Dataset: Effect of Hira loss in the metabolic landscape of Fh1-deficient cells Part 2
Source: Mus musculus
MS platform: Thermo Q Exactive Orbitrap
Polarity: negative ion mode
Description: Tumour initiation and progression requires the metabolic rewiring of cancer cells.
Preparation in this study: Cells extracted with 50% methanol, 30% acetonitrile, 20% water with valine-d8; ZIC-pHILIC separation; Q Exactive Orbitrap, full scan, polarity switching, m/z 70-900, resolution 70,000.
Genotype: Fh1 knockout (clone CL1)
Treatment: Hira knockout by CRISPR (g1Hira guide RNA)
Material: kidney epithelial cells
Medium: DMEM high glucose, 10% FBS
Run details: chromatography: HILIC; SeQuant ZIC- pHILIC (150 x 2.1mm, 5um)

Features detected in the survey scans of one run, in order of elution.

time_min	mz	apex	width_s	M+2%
11.23	95.962	9.8e5	12	-
11.23	365.125	7.7e5	9	-
11.23	147.030	7.1e5	7	-
11.23	731.258	5.2e5	9	-
11.23	200.069	4.1e5	10	-
11.23	890.309	2.4e5	15	-
11.23	229.059	1.7e5	12	-
11.23	525.179	1.6e5	20	-
11.23	245.056	1.1e5	12	-
11.25	242.080	6.5e5	11	-
11.25	382.551	5.1e5	14	-
11.25	154.027	5.1e5	15	-
11.25	114.020	4.7e5	12	-
11.25	707.242	4.5e5	17	-
11.25	160.061	4.5e5	9	-
11.25	855.276	2.2e5	15	-
11.25	138.980	1.9e5	12	-
11.25	449.108	1.8e5	22	-
11.25	166.027	1.8e5	12	-
11.25	107.036	1.7e5	10	-
11.25	793.261	1.5e5	9	-
11.25	220.032	1.2e5	6	-
11.25	164.012	1.1e5	10	-
11.25	254.698	1.0e5	6	-
11.25	137.036	1.0e5	6	-
11.25	180.952	9.4e4	27	-
11.27	115.004	6.7e5	11	-
11.27	115.040	5.1e5	5	-
11.27	106.041	4.2e5	10	-
11.27	766.109	3.9e5	14	-
11.27	109.041	3.0e5	5	-
11.27	315.096	2.4e5	9	-
11.27	244.069	1.7e5	11	-
11.27	182.050	1.4e5	9	-
11.27	387.115	1.0e5	21	-
11.27	337.094	9.6e4	11	-
11.29	291.084	8.3e5	9	-
11.29	329.031	3.8e5	9	-
11.29	272.054	1.7e5	11	-
11.29	681.230	1.7e5	6	-
